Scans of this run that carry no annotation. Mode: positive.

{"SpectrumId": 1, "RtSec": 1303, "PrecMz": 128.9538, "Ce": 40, "peakList": [[70.037, 17], [128.954, 100]]}

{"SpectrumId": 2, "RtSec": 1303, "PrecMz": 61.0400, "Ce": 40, "peakList": [[52.467, 2], [54.295, 2], [61.040, 100]]}

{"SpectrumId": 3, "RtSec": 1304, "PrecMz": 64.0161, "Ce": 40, "peakList": [[50.557, 100], [50.748, 97], [58.051, 98]]}

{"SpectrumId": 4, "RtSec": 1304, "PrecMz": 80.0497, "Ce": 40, "peakList": [[62.578, 3], [66.633, 3], [80.050, 100]]}

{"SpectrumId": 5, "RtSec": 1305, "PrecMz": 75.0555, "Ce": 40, "peakList": [[58.029, 100], [66.674, 6], [73.431, 8], [75.056, 55]]}

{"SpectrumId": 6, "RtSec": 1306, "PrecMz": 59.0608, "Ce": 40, "peakList": [[59.050, 22], [59.061, 100]]}

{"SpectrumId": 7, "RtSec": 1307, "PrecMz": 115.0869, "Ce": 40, "peakList": [[50.921, 8], [55.055, 18], [72.081, 65], [80.058, 13], [95.911, 10], [97.084, 11], [98.061, 87], [115.087, 100]]}

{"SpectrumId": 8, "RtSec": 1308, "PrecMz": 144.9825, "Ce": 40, "peakList": [[62.929, 34], [67.125, 34], [103.973, 39], [121.967, 100], [133.654, 33]]}

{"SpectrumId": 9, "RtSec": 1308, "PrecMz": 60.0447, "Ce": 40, "peakList": [[54.548, 4], [60.045, 100]]}

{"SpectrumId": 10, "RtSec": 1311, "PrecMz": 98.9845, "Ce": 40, "peakList": [[66.094, 3], [81.045, 4], [82.029, 3], [98.985, 100]]}

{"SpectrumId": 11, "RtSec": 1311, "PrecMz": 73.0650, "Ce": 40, "peakList": [[73.029, 8], [73.065, 100]]}

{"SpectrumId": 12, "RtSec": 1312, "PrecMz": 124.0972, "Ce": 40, "peakList": [[83.061, 100]]}

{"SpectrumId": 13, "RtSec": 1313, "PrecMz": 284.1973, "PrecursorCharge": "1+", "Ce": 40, "peakList": [[57.070, 64], [89.060, 53], [107.085, 57], [193.132, 54], [207.175, 60], [234.940, 73], [239.140, 100]]}

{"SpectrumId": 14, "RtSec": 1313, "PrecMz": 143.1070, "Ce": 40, "peakList": [[67.716, 58], [71.325, 60], [71.430, 61], [115.087, 100]]}

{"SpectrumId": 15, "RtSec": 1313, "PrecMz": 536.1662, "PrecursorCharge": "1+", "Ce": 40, "peakList": [[73.047, 36], [91.058, 16], [123.152, 9], [149.046, 21], [167.056, 26], [185.017, 9], [215.883, 9], [225.043, 12], [281.052, 15], [283.032, 11], [299.062, 100], [344.976, 13], [415.036, 14]]}

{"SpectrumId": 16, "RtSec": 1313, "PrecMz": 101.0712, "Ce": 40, "peakList": [[55.055, 47], [59.032, 40], [59.061, 100], [101.071, 52]]}

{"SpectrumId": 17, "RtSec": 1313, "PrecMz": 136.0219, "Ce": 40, "peakList": [[109.011, 5], [136.022, 100]]}

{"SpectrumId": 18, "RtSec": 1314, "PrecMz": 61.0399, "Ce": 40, "peakList": [[50.248, 1], [50.452, 2], [51.579, 2], [51.732, 1], [51.964, 1], [52.036, 1], [54.061, 1], [54.408, 1], [54.462, 1], [55.935, 1], [56.868, 1], [57.016, 1], [59.109, 2], [61.040, 100]]}

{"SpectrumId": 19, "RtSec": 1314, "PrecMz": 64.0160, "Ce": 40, "peakList": [[50.476, 100]]}

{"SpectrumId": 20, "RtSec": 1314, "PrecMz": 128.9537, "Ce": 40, "peakList": [[62.982, 27], [70.270, 28], [90.352, 26], [128.954, 100]]}

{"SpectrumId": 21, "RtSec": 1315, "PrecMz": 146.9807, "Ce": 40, "peakList": [[91.054, 91], [97.072, 36], [129.945, 33], [130.029, 100]]}

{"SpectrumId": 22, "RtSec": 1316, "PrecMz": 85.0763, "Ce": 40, "peakList": [[68.025, 50], [85.076, 100]]}

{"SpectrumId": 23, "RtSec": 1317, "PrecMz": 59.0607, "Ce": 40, "peakList": [[59.050, 18], [59.061, 100]]}

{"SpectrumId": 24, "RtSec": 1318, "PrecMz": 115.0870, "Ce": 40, "peakList": [[55.055, 14], [69.070, 12], [72.081, 47], [80.058, 10], [83.894, 10], [98.060, 97], [103.021, 9], [115.087, 100]]}

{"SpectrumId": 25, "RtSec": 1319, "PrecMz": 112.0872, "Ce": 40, "peakList": [[51.960, 47], [89.002, 40], [95.061, 89], [112.087, 100]]}

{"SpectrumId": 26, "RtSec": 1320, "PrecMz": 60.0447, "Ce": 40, "peakList": [[50.153, 4], [60.045, 100]]}

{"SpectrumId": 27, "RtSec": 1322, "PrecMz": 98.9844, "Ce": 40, "peakList": [[53.258, 3], [62.838, 3], [97.158, 3], [98.984, 100]]}

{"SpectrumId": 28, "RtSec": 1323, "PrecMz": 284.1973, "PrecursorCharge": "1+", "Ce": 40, "peakList": [[85.101, 38], [89.060, 80], [107.085, 58], [153.015, 41], [193.134, 42], [239.139, 100], [278.946, 51]]}

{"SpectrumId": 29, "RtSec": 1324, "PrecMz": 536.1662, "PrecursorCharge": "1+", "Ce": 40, "peakList": [[73.047, 49], [91.057, 22], [100.944, 9], [149.045, 28], [167.055, 26], [239.863, 10], [251.241, 9], [267.000, 13], [281.051, 14], [283.029, 17], [299.062, 100], [304.215, 14], [344.978, 27], [383.429, 10], [415.038, 14]]}

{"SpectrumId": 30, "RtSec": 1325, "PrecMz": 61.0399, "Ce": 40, "peakList": [[61.040, 100]]}

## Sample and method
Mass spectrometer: Thermo Q Exactive HF-X Orbitrap
Run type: pooled QC
Method: positive ion data-dependent MS/MS
Sample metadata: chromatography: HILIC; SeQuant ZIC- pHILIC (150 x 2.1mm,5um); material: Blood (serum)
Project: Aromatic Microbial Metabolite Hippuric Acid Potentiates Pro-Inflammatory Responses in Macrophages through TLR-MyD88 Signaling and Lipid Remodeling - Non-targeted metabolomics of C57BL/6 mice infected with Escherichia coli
